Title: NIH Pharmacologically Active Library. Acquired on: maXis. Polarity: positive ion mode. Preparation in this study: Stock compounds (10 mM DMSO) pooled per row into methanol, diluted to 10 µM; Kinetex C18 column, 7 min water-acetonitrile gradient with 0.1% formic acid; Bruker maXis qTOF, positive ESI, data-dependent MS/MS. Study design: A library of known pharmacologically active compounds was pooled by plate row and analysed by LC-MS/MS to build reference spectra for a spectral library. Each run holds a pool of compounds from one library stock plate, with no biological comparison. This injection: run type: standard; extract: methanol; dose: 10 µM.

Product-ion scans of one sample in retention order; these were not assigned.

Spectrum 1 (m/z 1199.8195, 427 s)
334.869 -- 0.06; 501.906 -- 0.06; 536.699 -- 0.06; 537.392 -- 1.00; 538.403 -- 0.42; 539.394 -- 0.14; 665.461 -- 0.06; 685.426 -- 0.32; 686.435 -- 0.16; 1196.735 -- 0.06

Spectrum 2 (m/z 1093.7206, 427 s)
240.959 -- 0.42; 242.957 -- 0.23; 409.140 -- 0.36; 410.145 -- 0.23; 411.138 -- 0.27; 537.409 -- 0.22; 577.330 -- 0.89; 578.334 -- 0.92; 579.330 -- 1.00; 580.325 -- 0.34

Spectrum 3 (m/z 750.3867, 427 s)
309.193 -- 0.24; 387.222 -- 0.24; 532.024 -- 0.28; 538.392 -- 0.29; 693.346 -- 0.48; 709.382 -- 1.00; 710.381 -- 0.66; 711.382 -- 0.99; 712.366 -- 0.27; 713.424 -- 0.31

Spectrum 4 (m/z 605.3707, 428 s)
129.059 -- 0.26; 275.149 -- 0.22; 325.272 -- 0.21; 479.845 -- 0.23; 496.090 -- 0.24; 537.397 -- 1.00; 557.334 -- 0.21; 559.389 -- 0.24; 602.451 -- 0.28; 603.417 -- 0.41

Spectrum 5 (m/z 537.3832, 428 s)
145.017 -- 0.55; 145.082 -- 0.54; 177.050 -- 0.65; 216.985 -- 0.71; 352.263 -- 0.57; 369.204 -- 1.00; 395.087 -- 0.59; 471.196 -- 0.63; 480.295 -- 0.52; 533.481 -- 0.68

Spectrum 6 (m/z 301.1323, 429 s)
148.116 -- 0.30; 170.093 -- 0.33; 197.123 -- 0.32; 198.125 -- 1.00; 225.159 -- 0.30; 254.108 -- 0.35; 254.181 -- 0.32; 287.207 -- 0.36; 299.207 -- 0.54; 299.252 -- 0.33

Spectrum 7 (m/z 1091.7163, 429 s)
240.953 -- 0.31; 242.957 -- 0.15; 320.242 -- 0.14; 409.144 -- 0.39; 411.145 -- 0.19; 537.394 -- 0.20; 577.337 -- 1.00; 578.338 -- 0.56; 579.331 -- 0.73; 580.332 -- 0.15

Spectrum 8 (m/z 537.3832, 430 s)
107.087 -- 0.36; 119.078 -- 0.34; 122.098 -- 0.36; 130.956 -- 0.39; 144.965 -- 0.34; 154.123 -- 0.44; 369.206 -- 1.00; 403.395 -- 0.38; 421.266 -- 0.32; 444.882 -- 0.35

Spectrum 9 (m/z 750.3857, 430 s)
162.933 -- 0.21; 315.190 -- 0.20; 464.675 -- 0.20; 693.348 -- 0.32; 694.352 -- 0.26; 695.338 -- 0.21; 696.352 -- 0.20; 709.378 -- 1.00; 710.387 -- 0.96; 711.384 -- 0.67

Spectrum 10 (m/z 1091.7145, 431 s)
240.957 -- 0.13; 242.957 -- 0.24; 409.145 -- 0.30; 411.141 -- 0.24; 537.386 -- 0.28; 538.399 -- 0.20; 577.331 -- 1.00; 579.330 -- 0.38; 580.335 -- 0.23; 581.325 -- 0.15

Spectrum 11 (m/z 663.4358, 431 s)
267.039 -- 0.50; 402.229 -- 0.52; 439.202 -- 0.81; 440.208 -- 0.73; 495.261 -- 1.00; 496.259 -- 0.63; 551.336 -- 0.92; 608.390 -- 0.46; 661.410 -- 0.53; 663.443 -- 0.62

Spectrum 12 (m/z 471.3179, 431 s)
109.095 -- 0.74; 138.131 -- 0.76; 184.886 -- 0.72; 203.174 -- 0.72; 215.180 -- 0.83; 256.981 -- 0.94; 257.128 -- 1.00; 384.009 -- 0.76; 392.181 -- 0.98; 469.348 -- 0.89

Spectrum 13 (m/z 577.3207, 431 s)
96.954 -- 0.48; 168.932 -- 0.40; 197.053 -- 0.42; 222.951 -- 0.46; 240.956 -- 1.00; 241.971 -- 0.42; 242.966 -- 0.64; 409.142 -- 0.43; 411.149 -- 0.58; 421.372 -- 0.42

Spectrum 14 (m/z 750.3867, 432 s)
322.893 -- 0.21; 333.071 -- 0.38; 693.349 -- 0.34; 694.370 -- 0.32; 695.333 -- 0.24; 697.345 -- 0.26; 709.378 -- 1.00; 710.389 -- 0.96; 711.383 -- 0.81; 712.372 -- 0.38

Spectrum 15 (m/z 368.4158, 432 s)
105.074 -- 0.82; 145.113 -- 1.00; 178.996 -- 0.70; 195.077 -- 0.83; 206.187 -- 0.65; 225.102 -- 0.58; 264.090 -- 0.67; 267.003 -- 0.65; 285.012 -- 0.60; 321.311 -- 0.77

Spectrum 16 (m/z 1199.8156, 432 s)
232.909 -- 0.06; 289.130 -- 0.07; 391.751 -- 0.06; 535.810 -- 0.07; 537.394 -- 1.00; 538.401 -- 0.31; 539.392 -- 0.12; 580.065 -- 0.06; 685.425 -- 0.23; 686.433 -- 0.12

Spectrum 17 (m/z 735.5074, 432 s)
219.181 -- 0.29; 221.082 -- 0.29; 284.871 -- 0.22; 309.138 -- 0.25; 377.864 -- 0.26; 421.237 -- 0.26; 464.355 -- 0.24; 537.384 -- 0.45; 670.034 -- 0.23; 735.511 -- 1.00

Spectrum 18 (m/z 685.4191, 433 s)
126.980 -- 0.61; 142.063 -- 0.61; 165.054 -- 0.65; 172.094 -- 0.61; 175.093 -- 0.62; 215.101 -- 0.64; 256.856 -- 0.71; 367.158 -- 0.75; 375.238 -- 0.67; 537.401 -- 1.00

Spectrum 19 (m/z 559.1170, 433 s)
113.888 -- 0.81; 163.177 -- 0.79; 177.166 -- 0.77; 209.124 -- 0.93; 251.043 -- 0.98; 285.005 -- 0.84; 289.255 -- 0.88; 420.213 -- 0.82; 484.514 -- 0.88; 559.124 -- 1.00

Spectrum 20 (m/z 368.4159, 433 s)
131.079 -- 0.71; 150.046 -- 0.67; 151.018 -- 0.67; 167.088 -- 0.80; 209.104 -- 0.72; 214.118 -- 0.92; 226.208 -- 0.90; 238.135 -- 0.72; 250.971 -- 0.75; 313.870 -- 1.00

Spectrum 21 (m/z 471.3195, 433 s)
142.120 -- 0.32; 145.099 -- 0.32; 147.120 -- 0.40; 219.125 -- 0.31; 259.934 -- 0.26; 292.054 -- 0.26; 296.185 -- 0.41; 343.133 -- 0.40; 345.201 -- 0.30; 471.320 -- 1.00

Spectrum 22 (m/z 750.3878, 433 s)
315.057 -- 0.15; 605.353 -- 0.17; 637.291 -- 0.17; 693.352 -- 0.24; 695.348 -- 0.24; 696.361 -- 0.23; 709.372 -- 0.95; 710.386 -- 0.39; 711.378 -- 1.00; 712.375 -- 0.21

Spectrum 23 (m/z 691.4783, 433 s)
117.092 -- 1.00; 162.928 -- 0.92; 253.157 -- 0.85; 288.190 -- 0.85; 309.271 -- 0.85; 513.351 -- 0.94; 538.400 -- 0.83; 672.102 -- 0.85; 677.360 -- 0.85; 688.831 -- 0.87

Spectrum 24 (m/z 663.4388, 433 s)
327.082 -- 0.54; 383.127 -- 0.54; 439.205 -- 1.00; 495.269 -- 0.97; 496.271 -- 0.61; 552.324 -- 0.58; 607.353 -- 0.42; 607.394 -- 0.41; 608.383 -- 0.45; 661.448 -- 0.93

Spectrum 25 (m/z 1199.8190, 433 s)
155.850 -- 0.06; 391.377 -- 0.06; 535.810 -- 0.06; 537.392 -- 1.00; 538.394 -- 0.26; 539.377 -- 0.09; 685.436 -- 0.22; 686.440 -- 0.19; 757.274 -- 0.06; 874.714 -- 0.06

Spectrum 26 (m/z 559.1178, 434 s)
159.127 -- 0.55; 175.087 -- 0.54; 223.066 -- 0.58; 227.043 -- 1.00; 271.215 -- 0.56; 284.042 -- 0.92; 300.051 -- 0.74; 319.142 -- 0.59; 519.355 -- 0.67; 556.837 -- 0.66

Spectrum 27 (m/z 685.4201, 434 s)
245.220 -- 0.91; 248.943 -- 0.71; 259.027 -- 1.00; 325.240 -- 0.69; 333.058 -- 0.91; 458.242 -- 0.75; 521.077 -- 0.71; 557.294 -- 0.88; 629.377 -- 0.86; 683.437 -- 0.71

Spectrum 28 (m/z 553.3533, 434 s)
132.982 -- 0.19; 207.031 -- 0.21; 223.064 -- 1.00; 225.042 -- 0.42; 266.996 -- 0.21; 285.012 -- 0.23; 341.020 -- 0.29; 355.071 -- 0.22; 356.077 -- 0.27; 551.342 -- 0.20

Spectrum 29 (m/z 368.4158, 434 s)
137.101 -- 0.83; 167.079 -- 0.65; 180.079 -- 0.68; 198.128 -- 0.62; 204.222 -- 0.75; 248.991 -- 0.81; 266.986 -- 0.62; 268.973 -- 1.00; 340.660 -- 0.71; 366.742 -- 0.88

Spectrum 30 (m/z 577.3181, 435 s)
109.101 -- 0.54; 233.185 -- 0.37; 240.959 -- 1.00; 241.956 -- 0.62; 242.958 -- 0.95; 371.208 -- 0.41; 409.153 -- 0.45; 411.131 -- 0.39; 417.398 -- 0.35; 575.472 -- 0.50

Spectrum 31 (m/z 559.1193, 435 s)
123.117 -- 0.88; 184.889 -- 1.00; 216.165 -- 0.86; 224.067 -- 0.88; 252.170 -- 0.88; 265.104 -- 0.82; 407.278 -- 0.86; 463.434 -- 0.81; 525.325 -- 0.95; 557.535 -- 0.79

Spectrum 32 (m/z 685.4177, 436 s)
227.200 -- 0.87; 404.279 -- 0.71; 422.202 -- 0.75; 423.258 -- 0.83; 479.885 -- 0.73; 503.375 -- 0.76; 537.371 -- 1.00; 537.403 -- 0.75; 681.796 -- 0.86; 683.393 -- 0.78

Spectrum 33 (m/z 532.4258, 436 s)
104.997 -- 0.19; 107.971 -- 0.19; 111.043 -- 0.16; 119.087 -- 0.18; 134.031 -- 0.18; 143.016 -- 1.00; 199.034 -- 0.17; 201.165 -- 0.18; 216.092 -- 0.17; 493.352 -- 0.18

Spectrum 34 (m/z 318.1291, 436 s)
74.890 -- 0.21; 114.011 -- 0.54; 133.097 -- 0.26; 135.101 -- 0.23; 141.022 -- 1.00; 142.028 -- 0.18; 143.019 -- 0.60; 146.063 -- 0.23; 161.095 -- 0.80; 178.121 -- 0.19

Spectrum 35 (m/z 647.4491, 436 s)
119.045 -- 0.49; 141.019 -- 0.54; 155.073 -- 0.52; 236.158 -- 0.60; 442.295 -- 0.72; 494.067 -- 0.50; 537.384 -- 1.00; 537.419 -- 0.93; 560.356 -- 0.49; 603.401 -- 0.50

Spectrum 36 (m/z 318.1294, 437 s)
92.961 -- 0.26; 114.011 -- 0.39; 116.013 -- 0.38; 133.101 -- 0.47; 138.094 -- 0.24; 141.021 -- 1.00; 141.054 -- 0.24; 161.095 -- 0.54; 178.125 -- 0.28; 287.345 -- 0.26

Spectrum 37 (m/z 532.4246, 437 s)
103.030 -- 0.34; 105.003 -- 0.31; 115.020 -- 1.00; 119.087 -- 0.30; 123.039 -- 0.32; 143.015 -- 0.83; 145.013 -- 0.30; 210.089 -- 0.34; 361.164 -- 0.34; 530.472 -- 0.31

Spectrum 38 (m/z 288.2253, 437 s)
70.992 -- 0.14; 196.113 -- 0.14; 202.133 -- 0.34; 230.155 -- 0.20; 232.173 -- 0.42; 238.120 -- 0.14; 245.175 -- 0.23; 258.185 -- 0.39; 272.199 -- 1.00; 273.206 -- 0.84

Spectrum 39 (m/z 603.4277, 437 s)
187.142 -- 0.29; 228.138 -- 0.46; 234.948 -- 0.34; 274.148 -- 0.37; 292.153 -- 0.35; 524.363 -- 0.28; 537.390 -- 1.00; 539.396 -- 0.29; 542.351 -- 0.33; 565.451 -- 0.30

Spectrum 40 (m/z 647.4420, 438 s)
184.892 -- 0.66; 216.162 -- 0.68; 235.073 -- 0.82; 253.030 -- 0.69; 256.212 -- 0.69; 295.120 -- 0.68; 304.167 -- 0.74; 461.251 -- 0.71; 495.387 -- 0.75; 537.398 -- 1.00

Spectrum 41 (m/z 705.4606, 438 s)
226.043 -- 0.73; 285.136 -- 0.82; 365.322 -- 0.91; 496.277 -- 1.00; 525.850 -- 0.76; 594.380 -- 0.71; 614.486 -- 0.80; 641.427 -- 0.78; 670.436 -- 0.78; 703.619 -- 0.93

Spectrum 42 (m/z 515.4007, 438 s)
89.003 -- 0.28; 104.999 -- 0.33; 115.021 -- 0.27; 133.035 -- 0.14; 143.018 -- 1.00; 161.030 -- 0.16; 174.134 -- 0.17; 182.946 -- 0.15; 344.187 -- 0.18; 515.398 -- 0.17

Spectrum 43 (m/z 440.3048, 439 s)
110.051 -- 0.22; 230.156 -- 0.68; 244.171 -- 0.25; 245.177 -- 1.00; 246.183 -- 0.35; 333.181 -- 0.21; 366.240 -- 0.28; 384.246 -- 0.29; 413.317 -- 0.25; 436.367 -- 0.24

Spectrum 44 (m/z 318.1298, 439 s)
114.011 -- 0.66; 116.005 -- 0.19; 129.081 -- 0.13; 133.102 -- 0.33; 141.022 -- 1.00; 142.027 -- 0.23; 143.020 -- 0.19; 150.131 -- 0.19; 161.094 -- 0.33; 178.122 -- 0.28

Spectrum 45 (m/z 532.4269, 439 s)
69.983 -- 0.41; 91.059 -- 0.34; 94.065 -- 0.36; 143.018 -- 1.00; 168.922 -- 0.34; 182.085 -- 0.38; 312.661 -- 0.38; 420.323 -- 0.34; 491.335 -- 0.40; 530.379 -- 0.34

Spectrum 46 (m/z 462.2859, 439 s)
109.105 -- 0.92; 132.173 -- 1.00; 145.104 -- 0.98; 197.061 -- 0.88; 223.052 -- 0.90; 291.231 -- 0.79; 395.170 -- 0.83; 422.165 -- 0.87; 446.091 -- 0.98; 459.464 -- 0.83

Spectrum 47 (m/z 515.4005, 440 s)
105.002 -- 0.22; 115.022 -- 0.59; 123.119 -- 0.14; 133.031 -- 0.14; 143.017 -- 1.00; 145.015 -- 0.14; 161.024 -- 0.14; 161.092 -- 0.12; 257.243 -- 0.17; 329.150 -- 0.11

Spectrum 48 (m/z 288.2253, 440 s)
185.116 -- 0.13; 230.155 -- 0.15; 245.182 -- 0.10; 257.168 -- 0.20; 258.185 -- 0.39; 263.155 -- 0.10; 272.200 -- 1.00; 272.991 -- 0.10; 273.205 -- 0.37; 274.209 -- 0.22

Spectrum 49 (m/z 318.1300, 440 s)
114.011 -- 0.63; 116.010 -- 0.29; 133.101 -- 0.25; 141.019 -- 1.00; 142.030 -- 0.27; 159.089 -- 0.23; 161.095 -- 0.53; 163.141 -- 0.23; 176.103 -- 0.26; 260.062 -- 0.23

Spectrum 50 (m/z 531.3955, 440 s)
104.999 -- 1.00; 123.011 -- 0.47; 149.132 -- 0.73; 153.072 -- 0.47; 167.165 -- 0.55; 168.046 -- 0.44; 194.216 -- 0.43; 310.132 -- 0.57; 480.491 -- 0.51; 529.436 -- 0.48

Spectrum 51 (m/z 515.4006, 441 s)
89.005 -- 0.31; 105.000 -- 0.25; 115.021 -- 0.58; 133.033 -- 0.17; 143.016 -- 1.00; 144.018 -- 0.18; 161.025 -- 0.12; 239.229 -- 0.11; 257.247 -- 0.10; 515.393 -- 0.36

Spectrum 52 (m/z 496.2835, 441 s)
121.102 -- 0.82; 182.997 -- 0.87; 189.163 -- 0.83; 206.885 -- 0.87; 209.861 -- 0.77; 235.125 -- 0.97; 301.200 -- 0.77; 322.986 -- 1.00; 324.064 -- 0.75; 453.428 -- 0.87

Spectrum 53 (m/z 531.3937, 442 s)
92.949 -- 0.56; 105.002 -- 1.00; 109.126 -- 0.50; 143.011 -- 0.73; 233.158 -- 0.50; 266.112 -- 0.74; 347.186 -- 0.51; 403.179 -- 0.54; 529.401 -- 0.93; 529.431 -- 0.62

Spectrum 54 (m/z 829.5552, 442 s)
329.110 -- 0.33; 374.143 -- 0.26; 496.288 -- 0.30; 551.383 -- 0.26; 716.431 -- 0.31; 718.475 -- 0.28; 726.524 -- 0.27; 755.497 -- 1.00; 756.502 -- 0.47; 826.589 -- 0.33

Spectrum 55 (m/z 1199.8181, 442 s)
415.883 -- 0.05; 537.393 -- 1.00; 538.397 -- 0.58; 539.393 -- 0.15; 540.391 -- 0.05; 634.320 -- 0.05; 685.433 -- 0.38; 686.309 -- 0.05; 686.443 -- 0.19; 687.421 -- 0.05

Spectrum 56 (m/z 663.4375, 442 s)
195.069 -- 0.49; 252.884 -- 0.44; 317.218 -- 0.45; 383.130 -- 1.00; 439.199 -- 0.48; 495.268 -- 0.61; 496.267 -- 0.49; 551.322 -- 0.98; 607.373 -- 0.74; 661.437 -- 0.91

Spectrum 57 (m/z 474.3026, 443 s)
147.114 -- 0.11; 250.061 -- 1.00; 251.064 -- 0.09; 306.123 -- 0.75; 307.123 -- 0.21; 359.132 -- 0.08; 362.185 -- 0.85; 363.187 -- 0.11; 471.364 -- 0.23; 472.375 -- 0.12

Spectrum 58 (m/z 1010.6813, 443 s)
249.764 -- 0.03; 464.982 -- 0.03; 496.293 -- 0.39; 496.677 -- 0.04; 497.293 -- 0.14; 498.305 -- 0.04; 537.394 -- 1.00; 538.397 -- 0.45; 539.396 -- 0.11; 540.387 -- 0.05

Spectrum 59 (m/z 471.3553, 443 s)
91.055 -- 0.14; 107.089 -- 0.14; 121.095 -- 0.14; 147.119 -- 0.20; 174.029 -- 0.19; 250.063 -- 0.78; 306.126 -- 1.00; 307.132 -- 0.15; 362.186 -- 0.42; 411.034 -- 0.14

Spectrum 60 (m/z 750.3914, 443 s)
441.296 -- 0.09; 693.298 -- 0.10; 693.353 -- 0.23; 694.345 -- 0.10; 695.337 -- 0.18; 696.344 -- 0.11; 709.374 -- 1.00; 710.380 -- 0.50; 711.375 -- 0.40; 712.375 -- 0.17

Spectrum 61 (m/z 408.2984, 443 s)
108.039 -- 0.64; 122.098 -- 0.37; 136.076 -- 0.43; 151.094 -- 0.37; 177.164 -- 0.38; 178.123 -- 0.75; 206.147 -- 0.95; 250.178 -- 1.00; 251.180 -- 0.67; 266.171 -- 0.40

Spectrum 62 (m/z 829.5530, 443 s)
269.922 -- 0.23; 334.167 -- 0.31; 377.122 -- 0.28; 716.411 -- 0.29; 717.445 -- 0.27; 718.447 -- 0.37; 754.502 -- 0.27; 755.505 -- 0.72; 756.507 -- 1.00; 785.596 -- 0.24

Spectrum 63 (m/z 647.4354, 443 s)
135.088 -- 0.85; 235.043 -- 0.86; 244.137 -- 0.90; 253.207 -- 0.97; 279.165 -- 0.95; 315.791 -- 1.00; 490.310 -- 0.86; 568.309 -- 0.88; 605.387 -- 0.80; 645.498 -- 0.86

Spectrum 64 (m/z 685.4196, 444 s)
95.051 -- 0.78; 108.087 -- 0.73; 254.193 -- 0.84; 276.885 -- 0.84; 362.326 -- 0.80; 379.809 -- 0.77; 495.315 -- 0.78; 537.389 -- 0.80; 628.952 -- 0.73; 658.880 -- 1.00

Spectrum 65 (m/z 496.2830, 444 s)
166.060 -- 0.77; 173.144 -- 0.90; 187.150 -- 0.75; 195.122 -- 0.90; 199.149 -- 0.80; 212.871 -- 0.73; 215.206 -- 0.72; 377.203 -- 1.00; 493.317 -- 0.73; 494.349 -- 0.77

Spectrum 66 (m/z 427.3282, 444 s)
131.857 -- 0.72; 180.809 -- 1.00; 212.166 -- 0.77; 259.915 -- 0.74; 270.835 -- 0.74; 284.112 -- 0.89; 313.256 -- 0.71; 408.296 -- 0.94; 409.305 -- 0.77; 425.377 -- 0.88

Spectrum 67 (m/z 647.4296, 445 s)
175.143 -- 0.56; 221.136 -- 0.51; 229.076 -- 0.54; 261.213 -- 0.47; 281.735 -- 0.52; 327.142 -- 0.56; 423.147 -- 0.44; 535.330 -- 1.00; 538.402 -- 0.80; 645.403 -- 0.47

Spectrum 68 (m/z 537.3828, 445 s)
115.072 -- 0.78; 143.018 -- 0.74; 147.117 -- 0.75; 155.058 -- 0.74; 175.065 -- 0.81; 209.242 -- 0.71; 335.346 -- 0.81; 369.201 -- 1.00; 370.228 -- 0.78; 505.811 -- 0.74

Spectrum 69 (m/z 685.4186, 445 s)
115.079 -- 0.96; 244.146 -- 0.64; 303.005 -- 0.60; 306.194 -- 0.61; 337.190 -- 0.65; 343.343 -- 0.60; 363.126 -- 0.63; 443.170 -- 0.68; 615.043 -- 0.77; 683.422 -- 1.00

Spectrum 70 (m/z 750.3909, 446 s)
219.075 -- 0.08; 273.066 -- 0.09; 693.348 -- 0.24; 693.833 -- 0.08; 694.333 -- 0.10; 695.345 -- 0.15; 709.376 -- 1.00; 710.382 -- 0.35; 711.377 -- 0.45; 712.377 -- 0.24

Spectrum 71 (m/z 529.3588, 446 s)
119.091 -- 0.80; 121.103 -- 0.86; 133.108 -- 0.86; 143.012 -- 1.00; 187.139 -- 0.95; 201.162 -- 0.80; 297.185 -- 0.86; 385.411 -- 0.98; 440.229 -- 0.85; 527.422 -- 0.83

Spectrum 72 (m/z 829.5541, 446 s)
166.127 -- 0.25; 216.100 -- 0.26; 375.314 -- 0.26; 715.431 -- 0.29; 716.444 -- 0.27; 718.460 -- 0.29; 754.497 -- 0.33; 755.494 -- 0.75; 756.498 -- 1.00; 829.560 -- 0.61

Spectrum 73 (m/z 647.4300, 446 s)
184.892 -- 0.67; 202.106 -- 0.41; 208.169 -- 0.49; 291.111 -- 0.42; 292.115 -- 0.40; 483.169 -- 0.39; 521.259 -- 0.39; 525.489 -- 0.49; 537.413 -- 1.00; 573.315 -- 0.39

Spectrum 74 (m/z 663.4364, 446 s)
321.346 -- 0.20; 327.074 -- 0.29; 383.139 -- 0.58; 439.199 -- 0.84; 495.262 -- 1.00; 496.262 -- 0.50; 551.325 -- 0.76; 552.325 -- 0.26; 607.380 -- 0.25; 661.465 -- 0.35

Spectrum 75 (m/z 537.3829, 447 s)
133.099 -- 0.80; 149.133 -- 0.84; 170.088 -- 0.75; 172.103 -- 1.00; 218.989 -- 0.84; 238.172 -- 0.80; 243.174 -- 0.82; 248.234 -- 0.80; 276.136 -- 0.79; 487.805 -- 0.80

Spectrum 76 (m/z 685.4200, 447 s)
236.984 -- 0.85; 243.105 -- 0.76; 305.164 -- 1.00; 355.835 -- 0.91; 389.242 -- 0.76; 436.242 -- 0.91; 505.480 -- 0.76; 609.724 -- 0.85; 619.414 -- 0.95; 679.454 -- 0.93

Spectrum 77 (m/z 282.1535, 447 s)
92.048 -- 0.14; 107.050 -- 0.27; 120.054 -- 0.75; 148.114 -- 0.24; 183.068 -- 0.54; 184.073 -- 0.22; 196.118 -- 0.14; 224.132 -- 0.18; 226.096 -- 1.00; 227.099 -- 0.20

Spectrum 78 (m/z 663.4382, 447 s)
327.073 -- 0.33; 383.145 -- 0.30; 439.189 -- 0.35; 440.206 -- 0.48; 469.383 -- 0.23; 495.261 -- 1.00; 496.274 -- 0.46; 551.321 -- 0.35; 661.433 -- 0.23; 663.438 -- 0.23

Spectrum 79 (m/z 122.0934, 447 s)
92.051 -- 0.29; 106.066 -- 1.00; 107.066 -- 0.32

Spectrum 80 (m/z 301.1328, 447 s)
126.962 -- 0.24; 153.994 -- 0.26; 185.103 -- 0.24; 216.142 -- 0.26; 217.047 -- 0.37; 225.146 -- 0.26; 227.077 -- 0.36; 246.185 -- 1.00; 266.999 -- 0.26; 286.223 -- 0.25

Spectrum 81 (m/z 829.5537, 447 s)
167.080 -- 0.28; 175.950 -- 0.28; 188.072 -- 0.26; 374.161 -- 0.26; 528.006 -- 0.26; 717.453 -- 0.40; 727.680 -- 0.28; 755.493 -- 1.00; 756.505 -- 0.33; 757.504 -- 0.33

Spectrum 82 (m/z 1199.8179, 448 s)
397.409 -- 0.07; 419.112 -- 0.08; 448.702 -- 0.08; 536.343 -- 0.07; 537.393 -- 1.00; 538.390 -- 0.47; 539.390 -- 0.09; 685.433 -- 0.40; 686.424 -- 0.29; 687.429 -- 0.11

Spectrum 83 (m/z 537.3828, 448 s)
121.099 -- 0.65; 136.999 -- 0.65; 155.070 -- 0.77; 197.187 -- 0.65; 259.796 -- 0.65; 261.268 -- 0.70; 268.012 -- 0.76; 276.137 -- 0.70; 289.096 -- 0.66; 369.205 -- 1.00

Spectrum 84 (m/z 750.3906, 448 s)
269.098 -- 0.09; 489.176 -- 0.09; 653.324 -- 0.19; 654.331 -- 0.10; 693.349 -- 0.12; 694.361 -- 0.16; 709.379 -- 1.00; 710.384 -- 0.52; 711.380 -- 0.68; 712.375 -- 0.29

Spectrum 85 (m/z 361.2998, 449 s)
121.023 -- 0.94; 134.061 -- 0.92; 149.021 -- 0.83; 149.055 -- 0.92; 150.092 -- 1.00; 179.082 -- 0.75; 205.034 -- 0.62; 222.182 -- 0.91; 250.160 -- 0.72; 342.234 -- 0.87

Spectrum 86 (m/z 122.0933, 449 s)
95.534 -- 0.39; 106.062 -- 0.13; 107.069 -- 1.00; 107.776 -- 0.07; 120.079 -- 0.30

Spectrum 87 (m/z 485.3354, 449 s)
184.105 -- 0.85; 187.014 -- 0.82; 195.099 -- 0.97; 216.027 -- 0.84; 223.120 -- 1.00; 344.779 -- 0.80; 355.881 -- 0.85; 417.504 -- 0.84; 483.362 -- 0.92; 483.419 -- 0.90

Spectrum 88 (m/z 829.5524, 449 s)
81.898 -- 0.33; 172.129 -- 0.36; 295.129 -- 0.37; 434.170 -- 0.39; 609.424 -- 0.43; 687.423 -- 0.33; 755.503 -- 1.00; 756.499 -- 0.71; 757.511 -- 0.34; 758.507 -- 0.34

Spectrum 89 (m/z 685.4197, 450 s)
90.978 -- 0.64; 164.094 -- 0.68; 168.896 -- 0.73; 178.129 -- 0.62; 188.077 -- 0.64; 427.264 -- 0.64; 441.206 -- 1.00; 497.342 -- 0.62; 584.411 -- 0.62; 621.517 -- 0.63

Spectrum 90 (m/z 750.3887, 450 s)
333.075 -- 0.09; 487.182 -- 0.12; 655.289 -- 0.09; 693.350 -- 0.28; 694.359 -- 0.17; 695.348 -- 0.12; 709.379 -- 1.00; 710.381 -- 0.53; 711.379 -- 0.54; 712.382 -- 0.20

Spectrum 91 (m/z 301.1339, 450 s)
174.083 -- 0.58; 186.128 -- 0.60; 212.239 -- 1.00; 216.197 -- 0.57; 230.148 -- 0.63; 258.186 -- 0.80; 272.198 -- 0.94; 283.157 -- 0.58; 286.210 -- 0.99; 287.215 -- 0.82

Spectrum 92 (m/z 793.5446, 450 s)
133.097 -- 0.41; 186.131 -- 0.46; 261.123 -- 0.36; 275.113 -- 0.37; 419.250 -- 0.38; 463.305 -- 0.44; 467.802 -- 0.38; 569.362 -- 0.36; 646.575 -- 0.40; 793.556 -- 1.00

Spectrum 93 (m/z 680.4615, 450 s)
327.070 -- 0.28; 383.141 -- 0.52; 439.198 -- 0.55; 441.206 -- 0.30; 495.264 -- 1.00; 496.265 -- 0.31; 497.273 -- 0.25; 551.326 -- 0.33; 607.381 -- 0.44; 678.464 -- 0.27

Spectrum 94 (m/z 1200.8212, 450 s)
165.064 -- 0.07; 193.194 -- 0.07; 294.891 -- 0.07; 537.392 -- 1.00; 538.397 -- 0.43; 539.414 -- 0.15; 685.435 -- 0.41; 686.445 -- 0.26; 687.449 -- 0.19; 688.428 -- 0.08

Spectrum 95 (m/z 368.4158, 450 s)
60.911 -- 0.88; 114.940 -- 0.86; 135.049 -- 0.69; 144.010 -- 1.00; 156.093 -- 0.69; 165.087 -- 0.83; 169.090 -- 0.75; 184.112 -- 0.98; 184.895 -- 0.69; 254.241 -- 0.73

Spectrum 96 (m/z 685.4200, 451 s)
129.915 -- 0.83; 163.078 -- 0.80; 197.973 -- 0.72; 255.165 -- 0.72; 272.833 -- 0.69; 384.169 -- 0.73; 421.683 -- 0.73; 497.265 -- 1.00; 519.255 -- 0.79; 629.356 -- 0.72

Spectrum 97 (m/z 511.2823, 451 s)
143.016 -- 0.50; 158.016 -- 0.47; 195.099 -- 0.53; 211.065 -- 0.51; 249.116 -- 0.53; 275.060 -- 0.57; 275.120 -- 1.00; 276.117 -- 0.50; 407.370 -- 0.47; 453.347 -- 0.54

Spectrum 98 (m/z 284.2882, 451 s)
161.142 -- 0.15; 172.103 -- 0.17; 181.095 -- 0.15; 184.110 -- 0.27; 185.121 -- 0.25; 196.116 -- 0.24; 197.116 -- 0.18; 200.201 -- 0.24; 210.078 -- 0.16; 284.292 -- 1.00

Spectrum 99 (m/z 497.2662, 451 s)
135.118 -- 0.38; 185.179 -- 0.39; 196.838 -- 0.40; 259.995 -- 0.41; 315.798 -- 0.38; 356.279 -- 0.40; 441.214 -- 1.00; 442.214 -- 0.52; 459.282 -- 0.42; 460.358 -- 0.39

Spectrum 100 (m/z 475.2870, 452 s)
52.910 -- 0.08; 176.150 -- 0.08; 186.128 -- 0.08; 218.162 -- 0.08; 244.050 -- 0.08; 251.046 -- 1.00; 252.051 -- 0.15; 307.108 -- 0.98; 308.121 -- 0.13; 363.170 -- 0.27
